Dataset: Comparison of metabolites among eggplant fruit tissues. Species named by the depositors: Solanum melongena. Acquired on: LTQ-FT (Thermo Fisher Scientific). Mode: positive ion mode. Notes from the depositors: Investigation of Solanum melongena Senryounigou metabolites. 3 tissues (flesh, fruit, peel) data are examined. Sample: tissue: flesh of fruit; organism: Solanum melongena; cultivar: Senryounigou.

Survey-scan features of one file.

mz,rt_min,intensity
1132.834,34.48,8.4e2
357.285,34.48,6.3e2
1124.737,34.52,1.0e3
198.185,34.52,9.9e2
610.310,34.52,8.9e2
189.015,34.52,8.4e2
1140.701,34.52,6.0e2
378.045,34.56,1.4e3
380.042,34.56,1.1e3
1102.832,34.56,1.1e3
715.591,34.61,2.3e3
1119.819,34.61,1.6e3
188.016,34.61,1.0e3
1124.553,34.61,8.4e2
1119.781,34.65,1.8e3
714.624,34.65,1.1e3
1146.756,34.69,2.0e3
559.342,34.69,1.1e3
1139.567,34.69,1.0e3
610.234,34.69,8.6e2
810.482,34.69,8.1e2
551.357,34.69,7.4e2
235.168,34.69,6.0e2
626.280,34.74,1.1e3
382.029,34.78,1.2e3
1119.556,34.78,8.7e2
188.017,34.78,8.2e2
625.249,34.78,6.4e2
810.851,34.83,1.0e3
1133.793,34.83,7.4e2
1133.829,34.83,6.9e2
1494.868,34.87,1.3e3
559.353,34.96,1.3e3
716.543,34.96,1.2e3
236.180,34.96,5.9e2
541.281,35.00,2.8e3
711.497,35.00,1.5e3
611.287,35.00,1.1e3
357.261,35.00,6.9e2
477.265,35.03,2.1e3
249.206,35.03,1.5e3
357.769,35.03,1.2e3
540.592,35.03,6.6e2
476.309,35.07,1.4e3
1123.734,35.07,1.3e3
1140.703,35.07,1.1e3
716.594,35.07,1.0e3
1119.599,35.07,9.0e2
743.451,35.07,8.8e2
236.184,35.11,2.6e3
357.255,35.11,9.8e2
520.275,35.15,2.1e3
1142.663,35.15,1.1e3
694.343,35.15,1.0e3
405.205,35.15,6.7e2
357.251,35.15,6.6e2
716.524,35.19,1.3e3
577.278,35.23,2.2e3
610.304,35.23,1.3e3
810.389,35.23,1.1e3
610.270,35.23,8.3e2
377.030,35.23,7.0e2
677.317,35.28,1.4e3
1147.759,35.28,1.4e3
1132.790,35.28,1.3e3
595.265,35.28,1.2e3
117.589,35.28,8.2e2
357.268,35.33,2.3e3
502.314,35.33,2.2e3
376.019,35.33,1.6e3
357.277,35.33,9.6e2
235.177,35.37,2.1e3
714.606,35.37,1.8e3
485.272,35.37,1.5e3
357.272,35.37,1.2e3
485.264,35.37,1.0e3
1125.710,35.37,7.2e2
379.045,35.37,6.0e2
467.277,35.41,1.6e3
377.043,35.41,8.4e2
235.169,35.41,8.1e2
1119.856,35.41,7.4e2
1124.596,35.41,6.5e2
485.298,35.46,1.2e3
485.303,35.46,7.7e2
1123.554,35.50,1.2e3
716.578,35.50,1.1e3
715.608,35.50,1.0e3
485.277,35.50,7.5e2
610.246,35.50,5.8e2
1118.552,35.54,1.1e3
1132.706,35.54,9.4e2
188.016,35.54,7.8e2
379.030,35.54,7.1e2
378.016,35.59,1.9e3
357.251,35.59,8.9e2
1120.646,35.59,5.2e2
376.019,35.63,1.9e3
236.188,35.63,5.6e2
714.405,35.63,4.9e2
357.280,35.67,6.7e2
376.053,35.67,6.1e2
476.262,35.72,2.2e3
476.287,35.72,2.0e3
378.015,35.72,1.7e3
266.233,35.76,1.6e3
357.260,35.76,5.9e2
714.639,35.80,9.6e2
377.023,35.80,8.5e2
1123.763,35.80,8.1e2
559.342,35.89,7.4e2
1140.707,35.89,7.4e2
696.384,35.94,2.6e3
517.338,35.94,1.8e3
357.285,35.94,7.5e2
1494.874,35.98,1.3e3
743.509,35.98,1.1e3
1132.831,35.98,8.1e2
609.319,35.98,7.7e2
715.472,35.98,6.0e2
1123.708,36.03,2.8e3
304.634,36.03,1.6e3
382.029,36.03,9.8e2
811.445,36.03,9.6e2
610.260,36.07,1.6e3
304.637,36.07,1.3e3
810.851,36.07,9.5e2
1118.857,36.11,1.2e3
811.919,36.16,2.5e3
1124.710,36.16,2.2e3
1119.780,36.16,1.8e3
540.618,36.16,1.0e3
1102.829,36.16,8.2e2
469.363,36.16,6.3e2
376.011,36.16,5.6e2
378.045,36.20,1.3e3
696.541,36.20,1.3e3
715.609,36.20,1.1e3
1133.709,36.20,1.0e3
611.287,36.20,9.6e2
610.233,36.20,7.2e2
679.301,36.20,6.8e2
707.432,36.24,7.3e2
235.191,36.24,5.6e2
266.233,36.29,1.3e3
1101.825,36.29,1.1e3
236.179,36.29,7.3e2
1118.639,36.33,1.7e3
541.616,36.33,1.3e3
1133.795,36.33,9.2e2
1132.707,36.33,8.6e2
378.056,36.33,8.6e2
1124.736,36.33,8.0e2
1119.696,36.38,2.7e3
714.440,36.38,9.0e2
377.032,36.38,7.5e2
743.508,36.38,6.4e2
716.579,36.42,8.0e2
405.203,36.42,7.8e2
1119.556,36.46,7.2e2
743.431,36.46,7.2e2
811.463,36.46,6.7e2
540.934,36.46,5.6e2
1133.831,36.50,9.1e2
743.450,36.50,7.5e2
541.281,36.55,2.7e3
810.394,36.55,1.5e3
714.442,36.55,8.0e2
715.472,36.55,7.9e2
1123.771,36.55,7.6e2
625.248,36.55,7.4e2
778.567,36.55,6.6e2
1140.616,36.59,9.8e2
744.531,36.59,7.5e2
376.054,36.59,6.9e2
378.016,36.64,2.1e3
470.357,36.64,1.5e3
189.015,36.64,8.3e2
357.775,36.64,7.6e2
117.590,36.64,4.7e2
304.640,36.68,1.3e3
727.510,36.68,1.2e3
608.274,36.68,1.1e3
117.589,36.68,6.7e2
679.333,36.72,2.9e3
377.041,36.72,2.0e3
724.491,36.72,1.8e3
308.000,36.72,9.4e2
378.010,36.72,8.3e2
715.540,36.77,2.0e3
714.454,36.77,8.6e2
1103.625,36.77,8.1e2
1104.708,36.81,1.3e3
380.013,36.81,7.0e2
551.331,36.81,6.6e2
378.040,36.86,2.7e3
696.359,36.86,1.9e3
680.336,36.86,1.8e3
760.513,36.86,1.5e3
1139.701,36.86,1.4e3
1119.602,36.86,7.9e2
1124.739,36.90,7.4e2
1102.827,36.90,6.2e2
679.301,36.90,5.6e2
1124.589,36.95,8.1e2
702.507,36.99,2.1e3
704.523,36.99,1.1e3
740.523,36.99,8.9e2
1124.558,36.99,8.8e2
707.478,36.99,7.5e2
609.319,36.99,7.5e2
609.268,37.04,2.1e3
376.019,37.04,1.9e3
610.298,37.04,1.1e3
391.287,37.04,9.4e2
1123.622,37.04,9.0e2
810.851,37.04,7.4e2
609.267,37.08,2.1e3
834.522,37.08,1.4e3
1123.595,37.08,1.2e3
1142.659,37.08,1.1e3
1120.821,37.08,5.1e2
610.233,37.12,1.1e3
1121.731,37.12,1.1e3
1140.746,37.12,9.5e2
778.496,37.12,5.7e2
1118.640,37.16,1.8e3
811.375,37.16,1.3e3
728.524,37.16,8.5e2
1102.647,37.16,7.2e2
685.450,37.16,7.0e2
259.167,37.24,2.7e3
259.154,37.24,2.0e3
1224.781,37.24,2.0e3
518.270,37.24,1.9e3
1260.805,37.24,1.5e3
518.248,37.24,8.6e2
518.388,37.24,8.1e2
259.152,37.27,2.1e3
259.659,37.27,1.9e3
609.229,37.27,1.7e3
810.395,37.27,1.7e3
259.165,37.27,1.6e3
1101.830,37.27,1.2e3
519.366,37.27,9.0e2
376.015,37.27,7.7e2
518.263,37.31,1.6e3
172.775,37.31,1.5e3
715.539,37.31,1.3e3
626.280,37.31,9.6e2
172.773,37.31,9.2e2
518.240,37.31,8.3e2
378.016,37.35,2.1e3
518.370,37.35,1.6e3
1102.617,37.35,1.6e3
810.828,37.35,9.1e2
744.514,37.35,8.7e2
518.363,37.38,1.5e3
378.029,37.42,1.7e3
811.376,37.42,8.8e2
1119.556,37.42,7.4e2
834.520,37.46,1.5e3
1102.536,37.49,1.2e3
376.053,37.49,9.5e2
332.272,37.49,8.9e2
379.031,37.49,7.7e2
377.041,37.53,2.1e3
239.135,37.53,1.7e3
346.296,37.53,1.5e3
478.347,37.53,9.2e2
811.464,37.53,7.8e2
655.390,37.57,2.6e3
478.332,37.57,2.4e3
1494.876,37.57,2.0e3
1132.673,37.57,1.7e3
380.022,37.57,1.7e3
1139.739,37.57,1.7e3
239.151,37.57,1.7e3
811.444,37.57,1.3e3
478.209,37.57,7.1e2
1124.740,37.57,6.6e2
239.137,37.60,2.9e3
1191.836,37.60,2.8e3
239.136,37.60,2.7e3
239.149,37.60,2.6e3
239.139,37.60,2.5e3
1220.773,37.60,2.4e3
159.430,37.60,2.2e3
1049.057,37.60,1.8e3
1132.789,37.60,1.2e3
1102.581,37.60,1.1e3
540.618,37.60,1.1e3
159.429,37.64,1.7e3
1118.640,37.64,1.7e3
1118.597,37.64,1.4e3
810.983,37.64,1.0e3
478.354,37.64,1.0e3
308.000,37.64,1.0e3
376.010,37.64,7.9e2
610.298,37.68,7.9e2
304.641,37.72,1.4e3
470.357,37.72,1.3e3
679.333,37.75,1.8e3
1140.617,37.75,1.2e3
810.850,37.75,9.3e2
610.309,37.75,8.2e2
715.506,37.75,7.8e2
724.491,37.80,1.7e3
378.016,37.84,2.0e3
405.197,37.84,8.3e2
522.264,37.88,1.9e3
376.032,37.88,1.8e3
711.496,37.88,1.8e3
707.476,37.88,9.5e2
1119.862,37.88,7.6e2
470.358,37.93,1.4e3
703.510,37.93,1.2e3
810.327,37.93,1.2e3
522.246,37.93,1.2e3
811.396,37.93,9.5e2
522.271,37.93,9.5e2
743.510,37.93,9.0e2
811.375,37.93,8.7e2
1118.896,37.93,6.5e2
609.183,37.93,5.8e2
522.303,37.97,1.0e3
1123.592,38.01,1.3e3
382.029,38.05,1.3e3
1133.708,38.05,1.1e3
743.450,38.05,9.4e2
1124.512,38.05,8.5e2
378.049,38.05,8.1e2
377.045,38.05,8.1e2
743.527,38.05,6.5e2
712.500,38.09,1.2e3
259.160,38.14,1.8e3
376.018,38.14,1.8e3
259.158,38.14,1.4e3
117.589,38.14,8.6e2
707.432,38.14,7.2e2
497.321,38.18,2.2e3
532.329,38.18,2.1e3
353.268,38.18,1.9e3
1101.613,38.18,1.9e3
532.310,38.18,1.1e3
610.299,38.18,9.8e2
743.472,38.18,9.7e2
609.319,38.18,5.9e2
379.045,38.18,5.9e2
1101.749,38.22,2.2e3
378.016,38.22,2.0e3
728.523,38.22,1.4e3
249.206,38.22,1.3e3
1123.734,38.22,1.2e3
810.829,38.22,1.2e3
1139.566,38.22,1.1e3
497.302,38.22,1.0e3
518.370,38.22,7.5e2
376.019,38.26,1.9e3
249.206,38.26,1.3e3
540.592,38.26,8.2e2
1121.734,38.30,1.4e3
609.243,38.30,1.1e3
610.234,38.30,8.3e2
478.317,38.34,2.7e3
609.266,38.34,2.1e3
1101.828,38.34,1.1e3
597.288,38.34,1.0e3
810.349,38.34,9.5e2
239.145,38.38,2.0e3
597.255,38.38,1.4e3
747.517,38.38,8.8e2
1140.745,38.38,8.7e2
378.016,38.42,2.2e3
597.279,38.42,1.7e3
1118.635,38.42,1.6e3
611.288,38.42,1.4e3
609.269,38.46,1.4e3
811.445,38.46,6.7e2
707.397,38.50,6.8e2
1103.619,38.50,5.2e2
1494.871,38.55,1.3e3
672.386,38.55,1.2e3
1118.853,38.55,1.1e3
376.053,38.55,8.4e2
833.565,38.55,7.9e2
1124.513,38.55,6.5e2
235.161,38.55,4.1e2
376.019,38.59,1.6e3
382.029,38.59,1.0e3
189.015,38.59,7.3e2
378.052,38.59,7.0e2
379.046,38.59,6.4e2
249.206,38.64,1.2e3
601.339,38.64,1.2e3
1147.759,38.64,1.1e3
709.446,38.64,9.1e2
117.589,38.64,6.7e2
609.228,38.68,1.1e3
1132.650,38.68,8.3e2
